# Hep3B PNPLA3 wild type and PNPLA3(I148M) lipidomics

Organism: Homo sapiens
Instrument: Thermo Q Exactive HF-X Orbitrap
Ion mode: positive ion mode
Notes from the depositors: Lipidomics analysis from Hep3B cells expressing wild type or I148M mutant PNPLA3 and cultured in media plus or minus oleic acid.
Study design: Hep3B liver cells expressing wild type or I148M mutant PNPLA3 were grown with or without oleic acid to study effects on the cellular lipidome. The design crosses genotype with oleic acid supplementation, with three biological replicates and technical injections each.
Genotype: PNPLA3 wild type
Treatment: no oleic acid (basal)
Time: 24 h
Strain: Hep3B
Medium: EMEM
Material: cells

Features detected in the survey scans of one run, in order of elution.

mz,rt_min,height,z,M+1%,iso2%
1402.9823,19.08,1.9e6,1,51,-
725.6877,19.08,1.4e6,-,-,-
973.7250,19.08,1.2e6,1,55,-
724.6814,19.08,1.1e6,-,-,-
214.3898,19.08,1.1e6,-,-,-
776.7496,19.08,1.0e6,1,77,-
772.9358,19.08,9.6e5,-,-,-
750.6958,19.08,7.3e5,1,42,-
786.2227,19.08,6.2e5,-,-,-
703.5398,19.08,5.3e5,-,-,-
778.7634,19.10,3.0e6,1,45,17
1423.9590,19.10,1.1e6,1,102,-
1366.9749,19.10,9.2e5,1,77,-
1521.0486,19.10,6.3e5,-,-,-
944.7696,19.11,6.0e6,1,71,-
1392.9896,19.11,3.0e6,1,82,43
804.7783,19.11,2.9e6,1,66,16
764.7485,19.11,5.7e5,-,-,-
949.7243,19.11,5.6e5,-,-,-
831.7270,19.13,2.2e6,-,-,-
1483.0356,19.13,9.3e5,1,94,-
803.7676,19.13,6.9e5,-,-,-
841.6557,19.13,6.1e5,-,-,-
1449.9726,19.14,2.7e6,1,79,-
1401.9790,19.14,2.1e6,-,-,-
892.7386,19.14,2.0e6,1,56,-
861.7723,19.14,6.5e5,-,-,-
1599.3555,19.14,5.8e5,-,-,-
800.6833,19.14,5.6e5,-,-,-
518.4928,19.15,1.6e6,-,-,-
573.4869,19.15,1.6e6,1,41,-
519.4961,19.15,9.8e5,-,-,-
761.5875,19.15,9.5e5,-,-,-
933.7719,19.15,9.3e5,-,-,-
452.3944,19.15,7.5e5,-,-,-
792.6207,19.15,7.0e5,-,-,-
969.8862,19.15,6.7e5,-,-,-
688.6330,19.15,5.4e5,-,-,-
1593.3950,19.15,5.4e5,1,112,-
1624.3672,19.15,5.3e5,-,-,-
873.6931,19.17,6.0e6,1,64,-
847.6769,19.17,5.7e6,1,58,-
1427.9940,19.17,5.6e6,1,83,43
889.6676,19.17,2.0e6,1,69,40
898.7535,19.17,1.8e6,1,53,-
924.7670,19.17,1.8e6,1,55,-
519.4405,19.17,1.6e6,-,-,-
863.6504,19.17,1.4e6,1,78,-
576.5063,19.17,1.3e6,-,-,-
865.6619,19.17,1.0e6,1,46,-
214.3924,19.17,8.5e5,-,-,-
884.7657,19.18,7.1e5,-,-,-
601.5183,19.21,2.5e6,1,43,-
419.3152,19.21,1.2e6,-,-,-
724.6804,19.23,1.2e6,-,-,-
1454.0094,19.24,5.0e6,1,102,47
754.6914,19.24,4.0e6,1,54,-
577.5187,19.24,2.8e6,1,41,-
1475.9860,19.24,2.1e6,1,93,54
996.8012,19.24,2.1e6,-,-,-
698.6650,19.24,1.2e6,-,-,-
237.1118,19.24,9.4e5,-,-,-
577.4247,19.24,9.2e5,-,-,-
313.2733,19.24,7.6e5,-,-,-
512.3006,19.24,7.2e5,-,-,-
520.4437,19.24,7.0e5,-,-,-
1497.9666,19.24,5.4e5,-,-,-
936.7428,19.26,4.1e6,1,78,31
901.6469,19.26,3.3e6,1,73,23
781.6125,19.26,1.7e6,1,56,-
603.4405,19.26,1.6e6,-,-,-
535.3779,19.26,1.6e6,1,53,-
671.5032,19.26,1.5e6,-,-,-
467.3153,19.26,1.5e6,1,35,-
713.5497,19.26,1.4e6,-,-,-
645.4874,19.26,1.2e6,-,-,-
441.2990,19.26,1.2e6,-,-,-
399.2522,19.26,1.1e6,-,-,-
739.5667,19.26,1.1e6,1,55,-
1743.4048,19.26,1.0e6,1,121,-
509.3623,19.26,9.5e5,-,-,-
523.3779,19.26,9.4e5,-,-,-
1655.3893,19.26,9.4e5,1,121,84
659.5069,19.26,9.2e5,-,-,-
727.5659,19.26,8.9e5,-,-,-
664.6955,19.26,8.8e5,1,37,-
591.4403,19.26,8.1e5,-,-,-
331.1899,19.26,7.0e5,-,-,-
1629.3758,19.26,5.7e5,1,98,-
413.2676,19.26,5.7e5,-,-,-
902.8158,19.26,5.3e5,-,-,-
830.7238,19.27,3.3e6,-,-,-
551.5032,19.27,2.4e6,1,38,-
1250.1359,19.27,1.3e6,1,112,45
932.7696,19.27,1.0e6,-,-,-
455.3149,19.27,8.7e5,-,-,-
679.6344,19.27,7.0e5,-,-,-
546.2849,19.27,6.8e5,-,-,-
959.7881,19.27,6.7e5,-,-,-
997.8014,19.29,1.9e6,1,56,23
1267.1563,19.29,1.1e6,1,89,-
965.6991,19.29,7.4e5,-,-,-
949.7249,19.30,2.2e6,1,61,27
1407.0032,19.30,7.7e5,1,100,-
1000.7988,19.30,6.5e5,-,-,-
313.1431,19.30,6.4e5,-,-,-
958.7853,19.30,6.1e5,-,-,-
536.4377,19.30,5.8e5,-,-,-
681.5956,19.30,5.6e5,-,-,-
1433.0213,19.32,2.2e6,-,-,-
975.7409,19.32,1.0e6,1,76,-
1435.0272,19.32,8.7e5,-,-,-
866.7782,19.32,8.6e5,-,-,-
1222.1059,19.32,7.2e5,1,83,-
1497.0512,19.33,3.0e6,1,89,47
901.7663,19.33,1.3e6,1,35,-
234.0971,19.33,9.8e5,-,-,-
886.7847,19.33,6.9e5,-,-,-
275.2770,19.33,6.3e5,-,-,-
1266.1330,19.33,6.2e5,-,-,-
811.6779,19.35,4.5e6,-,-,-
862.7480,19.35,1.8e6,1,64,-
813.6845,19.35,1.6e6,-,-,-
827.6514,19.35,1.6e6,1,58,-
561.4874,19.35,1.1e6,-,-,-
550.5918,19.35,9.2e5,-,-,-
856.7387,19.36,6.2e6,1,57,-
785.6623,19.36,5.7e6,1,60,19
839.6524,19.36,2.5e6,1,66,24
535.4716,19.36,2.2e6,1,32,-
1434.0240,19.36,1.7e6,-,-,-
495.4404,19.36,1.3e6,1,31,-
545.4560,19.36,1.2e6,1,52,-
1582.4019,19.36,8.1e5,-,-,-
852.7084,19.36,7.4e5,-,-,-
1659.4337,19.36,5.9e5,-,-,-
1607.4111,19.36,5.7e5,1,111,-
1459.0357,19.37,2.9e6,1,103,61
874.7488,19.37,2.2e6,1,57,-
836.7316,19.37,2.2e6,1,40,-
910.7764,19.37,1.8e6,1,65,54
801.6368,19.37,1.8e6,1,51,-
507.4404,19.37,1.6e6,1,33,-
509.4565,19.37,1.5e6,1,42,-
563.5031,19.37,1.2e6,1,34,-
1696.4489,19.37,8.4e5,1,68,-
822.7515,19.37,7.5e5,-,-,-
1415.9870,19.37,5.8e5,-,-,-
889.6678,19.39,4.7e6,1,56,-
915.6831,19.39,4.5e6,1,59,-
924.7647,19.39,3.0e6,1,66,-
950.7791,19.39,3.0e6,1,69,-
523.4720,19.39,2.7e6,1,51,-
936.7976,19.39,1.4e6,1,76,-
481.4250,19.39,1.0e6,1,41,-
623.5026,19.39,9.0e5,-,-,-
902.6308,19.39,7.9e5,-,-,-
810.7185,19.39,7.2e5,1,65,-
886.9815,19.39,7.1e5,-,-,-
1633.4250,19.39,6.0e5,-,-,-
1746.4649,19.39,5.6e5,1,114,-
759.6421,19.40,2.0e6,1,37,-
778.7645,19.40,1.5e6,1,74,-
804.7800,19.40,1.3e6,1,62,-
552.5066,19.40,8.9e5,-,-,-
290.2688,19.40,7.5e5,-,-,-
878.7299,19.40,6.4e5,-,-,-
391.2835,19.40,5.6e5,-,-,-
797.6614,19.42,4.1e6,1,46,-
848.7322,19.42,1.2e6,-,-,-
520.4436,19.42,5.2e5,-,-,-
812.6817,19.43,2.6e6,-,-,-
814.6391,19.43,6.5e5,-,-,-
952.7438,19.45,1.2e6,-,-,-
853.6676,19.45,9.6e5,-,-,-
1485.0507,19.45,8.9e5,1,95,56
859.7568,19.46,6.2e6,-,-,-
909.7714,19.46,3.7e6,-,-,-
967.7148,19.46,7.0e5,-,-,-
913.7262,19.46,6.6e5,-,-,-
682.6153,19.46,5.5e5,-,-,-
839.6992,19.46,5.5e5,-,-,-
996.8008,19.48,2.6e6,1,70,-
1565.4129,19.48,2.1e6,1,111,61
941.6996,19.48,1.7e6,1,77,-
887.7097,19.48,1.3e6,1,65,28
1548.3855,19.48,9.1e5,1,108,69
962.8127,19.48,5.3e5,-,-,-
856.7388,19.49,5.4e6,1,62,-
925.7253,19.49,4.9e6,1,69,-
369.3513,19.49,2.6e6,1,30,-
976.7950,19.49,1.4e6,1,54,-
863.7089,19.49,1.2e6,1,71,-
438.3788,19.49,1.0e6,-,-,-
931.9155,19.49,9.7e5,1,58,-
1368.9904,19.49,7.8e5,1,105,52
516.5140,19.49,7.6e5,-,-,-
854.6708,19.49,5.2e5,-,-,-
1395.0061,19.51,3.5e6,1,82,39
837.6940,19.51,2.8e6,1,57,-
968.9191,19.51,2.2e6,1,91,28
951.8832,19.51,2.1e6,1,59,30
970.7855,19.51,1.9e6,1,80,-
888.7645,19.51,1.0e6,-,-,-
861.6950,19.51,7.7e5,-,-,-
951.7407,19.52,1.7e6,-,-,-
760.6882,19.52,8.4e5,-,-,-
1425.9765,19.52,5.7e5,1,98,-
1421.0207,19.54,7.1e6,1,78,34
1377.9809,19.54,8.5e5,-,-,-
838.7458,19.54,6.0e5,-,-,-
1403.9942,19.55,1.3e6,1,70,-
1267.1604,19.55,1.1e6,1,71,-
1250.1366,19.55,9.9e5,-,-,-
1451.9898,19.55,9.8e5,1,89,-
774.6675,19.55,6.0e5,-,-,-
409.3829,19.55,5.5e5,-,-,-
901.7245,19.57,7.0e6,1,70,33
926.7807,19.57,4.7e6,1,56,20
925.7900,19.57,4.4e6,-,-,-
927.7370,19.57,1.6e6,1,71,47
1457.0253,19.57,1.2e6,-,-,-
1424.0328,19.57,8.0e5,-,-,-
975.8082,19.57,7.9e5,-,-,-
211.1328,19.57,5.8e5,-,-,-
891.6832,19.58,4.9e6,1,71,25
865.6678,19.58,3.4e6,1,62,-
917.6986,19.58,2.6e6,1,64,38
952.7960,19.58,2.5e6,1,52,-
886.7793,19.58,1.8e6,-,-,-
1430.0085,19.58,1.5e6,1,95,-
912.7997,19.58,1.3e6,1,72,-
969.8362,19.58,1.2e6,1,74,-
599.5023,19.58,1.1e6,-,-,-
338.3415,19.58,9.7e5,-,-,-
1698.4650,19.58,9.5e5,-,-,-
1724.4777,19.58,9.2e5,1,133,-
747.6621,19.58,8.8e5,-,-,-
1478.0019,19.58,8.1e5,1,84,-
879.7409,19.58,6.6e5,-,-,-
978.8098,19.58,6.4e5,-,-,-
719.6491,19.60,1.3e6,1,26,-
938.8150,19.60,8.5e5,-,-,-
256.2632,19.60,5.4e5,-,-,-
999.8170,19.61,1.7e6,-,-,-
853.7214,19.61,1.1e6,-,-,-
1456.0252,19.61,1.1e6,-,-,-
625.5185,19.61,1.0e6,-,-,-
972.8002,19.63,7.0e6,1,69,-
841.6678,19.63,6.8e6,1,60,24
1648.4480,19.63,2.5e6,-,-,-
1673.4612,19.63,2.4e6,-,-,-
1647.4429,19.63,1.5e6,-,-,-
1701.4785,19.63,1.4e6,-,-,-
934.7850,19.64,4.9e6,1,69,-
1629.4031,19.64,4.4e6,1,63,29
603.5336,19.64,3.5e6,1,30,-
827.6551,19.64,2.6e6,-,-,-
814.8984,19.64,1.7e6,-,-,-
205.4365,19.64,1.1e6,-,-,-
821.1786,19.64,1.0e6,-,-,-
1602.3797,19.65,6.2e6,1,110,65
815.6525,19.65,5.9e6,1,52,32
214.3890,19.65,3.4e6,-,-,-
1619.3606,19.65,2.5e6,-,-,-
804.7790,19.65,2.2e6,-,-,-
302.7884,19.65,1.4e6,-,-,-
205.1807,19.65,1.4e6,-,-,-
820.3165,19.65,1.0e6,-,-,-
205.4319,19.65,8.5e5,-,-,-
1576.3631,19.67,6.2e6,1,117,61
520.5083,19.67,4.0e6,1,44,-
1593.3465,19.67,2.8e6,-,-,-
205.1860,19.67,1.6e6,-,-,-
1550.3489,19.68,4.6e6,1,94,60
788.2163,19.68,3.5e6,-,-,-
837.7723,19.68,2.4e6,-,-,-
313.3210,19.68,2.0e6,-,-,-
789.2059,19.68,1.9e6,-,-,-
1592.3439,19.68,1.7e6,-,-,-
1618.3565,19.68,1.4e6,-,-,-
906.8483,19.68,1.3e6,-,-,-
644.4940,19.68,1.2e6,-,-,-
703.6548,19.68,1.1e6,-,-,-
701.6544,19.68,1.1e6,-,-,-
794.3212,19.70,1.2e6,-,-,-
824.7343,19.71,5.7e6,1,58,-
801.3105,19.71,3.2e6,-,-,-
789.6364,19.71,2.6e6,-,-,-
802.3267,19.71,1.9e6,-,-,-
828.6683,19.71,1.5e6,-,-,-
1567.3312,19.71,1.3e6,-,-,-
811.7553,19.71,1.2e6,-,-,-
1446.0224,19.71,1.0e6,-,-,-
218.2113,19.71,8.7e5,-,-,-
688.5203,19.73,8.2e5,-,-,-
601.5183,19.74,4.4e6,1,43,-
1628.3963,19.74,3.7e6,-,-,-
663.6395,19.74,8.9e5,-,-,-
628.4988,19.74,8.9e5,-,-,-
968.8824,19.76,1.7e6,-,-,-
1680.4282,19.76,1.5e6,1,105,-
211.6847,19.76,1.0e6,-,-,-
1648.4449,19.76,1.0e6,-,-,-
573.4872,19.77,6.8e6,1,37,-
901.7247,19.77,5.8e6,1,67,-
1675.4722,19.77,5.8e6,1,114,61
1699.4750,19.77,4.0e6,1,101,98
1674.4603,19.77,3.0e6,-,-,-
952.7948,19.77,2.6e6,1,56,-
718.6460,19.77,2.5e6,-,-,-
1725.4892,19.77,2.5e6,1,125,93
917.6999,19.77,2.2e6,1,63,-
839.5948,19.77,1.9e6,-,-,-
854.0041,19.77,1.9e6,-,-,-
1654.4137,19.77,1.8e6,1,150,88
1752.5087,19.77,1.6e6,-,-,-
869.6877,19.77,1.2e6,-,-,-
840.5861,19.77,1.2e6,-,-,-
1445.0205,19.77,1.2e6,-,-,-
1705.4293,19.77,1.2e6,-,-,-
855.0198,19.77,1.1e6,-,-,-
803.7093,19.77,9.0e5,-,-,-
902.7793,19.79,6.4e6,1,62,22
853.7162,19.79,3.1e6,1,35,-
597.4872,19.79,2.2e6,-,-,-
816.7011,19.79,7.8e5,-,-,-
623.5021,19.79,6.2e5,-,-,-
1267.1580,19.80,2.9e6,1,74,38
1024.8317,19.80,2.4e6,1,86,-
891.6827,19.80,2.4e6,1,69,-
1250.1362,19.80,2.1e6,1,94,51
214.3904,19.80,2.0e6,-,-,-
927.7853,19.80,1.6e6,-,-,-
672.5251,19.80,9.6e5,-,-,-
1707.4480,19.80,9.5e5,-,-,-
1230.1664,19.80,8.6e5,-,-,-
759.6720,19.82,2.2e6,-,-,-
669.6244,19.82,9.0e5,-,-,-
468.3892,19.82,7.8e5,-,-,-
352.2453,19.82,7.6e5,-,-,-
867.6831,19.83,4.8e6,-,-,-
874.7271,19.83,1.5e6,-,-,-
540.4466,19.83,1.2e6,-,-,-
955.8139,19.83,8.7e5,-,-,-
227.0701,19.83,7.7e5,-,-,-
686.6571,19.83,7.4e5,-,-,-
504.0401,19.83,6.5e5,-,-,-
246.2425,19.83,6.4e5,-,-,-
1005.8533,19.83,6.1e5,-,-,-
683.6562,19.84,2.0e6,-,-,-
680.4798,19.84,8.9e5,-,-,-
1585.4257,19.84,7.9e5,1,74,-
256.2631,19.84,7.3e5,-,-,-
761.5876,19.84,6.6e5,-,-,-
746.6580,19.86,3.2e6,1,19,-
787.6772,19.86,1.9e6,1,62,-
889.7258,19.86,1.5e6,1,64,-
915.7401,19.86,1.0e6,-,-,-
730.6598,19.86,9.5e5,-,-,-
916.7455,19.86,9.4e5,-,-,-
939.8070,19.86,7.9e5,-,-,-
708.6086,19.86,6.5e5,-,-,-
234.0968,19.86,6.3e5,-,-,-
868.6863,19.87,3.1e6,-,-,-
893.6977,19.87,2.9e6,1,78,32
929.7981,19.87,2.3e6,-,-,-
960.8010,19.87,1.1e6,-,-,-
1682.4376,19.87,1.0e6,-,-,-
920.7150,19.87,7.6e5,-,-,-
394.3524,19.87,6.2e5,-,-,-
271.1513,19.87,5.9e5,-,-,-
739.7038,19.87,5.4e5,-,-,-
953.7554,19.90,2.4e6,1,67,-
1728.5048,19.90,1.6e6,1,79,-
369.3509,19.90,1.0e6,-,-,-
915.8196,19.90,9.4e5,-,-,-
1427.9917,19.90,7.0e5,-,-,-
818.7245,19.90,6.9e5,-,-,-
589.5185,19.92,4.3e6,1,42,-
855.6832,19.92,3.6e6,1,46,-
599.5025,19.92,3.0e6,1,50,-
1449.0493,19.92,2.9e6,1,76,-
1397.0209,19.92,1.7e6,-,-,-
482.4050,19.92,1.7e6,-,-,-
1004.8275,19.92,1.1e6,-,-,-
865.2798,19.92,1.0e6,-,-,-
856.7460,19.92,9.3e5,-,-,-
726.6915,19.92,8.4e5,-,-,-
604.5372,19.92,7.9e5,-,-,-
890.7785,19.93,5.3e6,1,63,29
1751.5051,19.93,1.9e6,1,86,-
649.5187,19.93,1.9e6,-,-,-
1778.5258,19.93,1.9e6,-,-,-
1657.4358,19.93,1.6e6,-,-,-
827.7480,19.93,1.4e6,-,-,-
931.0337,19.93,1.3e6,-,-,-
1668.4278,19.93,1.3e6,1,95,-
1765.5228,19.93,1.3e6,1,125,-
438.3784,19.93,1.1e6,-,-,-
